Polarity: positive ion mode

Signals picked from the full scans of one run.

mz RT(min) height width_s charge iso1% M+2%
523.466 17.35 1.3e2 12 - - -
904.647 17.35 1.2e2 4 - - -
481.417 17.35 1.0e2 8 - - -
380.316 17.35 9.3e1 4 - - -
668.552 17.35 9.2e1 5 - - -
471.343 17.35 5.8e1 5 - - -
354.283 17.35 5.5e1 4 - - -
918.653 17.35 5.4e1 3 - - -
500.490 17.35 4.9e1 5 - - -
906.665 17.35 4.5e1 8 - - -
638.617 17.36 1.3e2 7 - - -
664.634 17.36 1.1e2 4 - - -
559.456 17.36 1.1e2 8 - - -
726.608 17.36 9.2e1 3 - - -
597.480 17.36 8.2e1 5 - - -
436.361 17.36 7.9e1 9 - - -
661.487 17.36 7.4e1 3 - - -
760.548 17.36 6.0e1 5 - - -
381.299 17.36 5.6e1 5 - - -
862.644 17.36 5.3e1 3 - - -
195.117 17.36 5.1e1 17 - - -
473.345 17.37 1.1e2 4 - - -
453.391 17.37 8.3e1 5 - - -
502.402 17.37 8.3e1 15 - - -
399.294 17.37 6.0e1 4 - - -
999.230 17.37 5.0e1 6 1 99 -
998.231 17.37 4.9e1 6 - - -
368.298 17.37 4.8e1 7 - - -
291.244 17.37 4.6e1 8 - - -
430.307 17.37 4.5e1 7 - - -
875.665 17.37 4.5e1 4 - - -
759.557 17.37 3.9e1 8 - - -
698.575 17.38 1.2e2 2 - - -
865.583 17.38 1.1e2 4 1 60 -
513.393 17.38 9.4e1 10 - - -
423.330 17.38 7.3e1 5 - - -
689.506 17.38 7.2e1 3 - - -
460.357 17.38 6.8e1 4 - - -
336.287 17.38 5.2e1 4 - - -
514.500 17.38 4.9e1 6 - - -
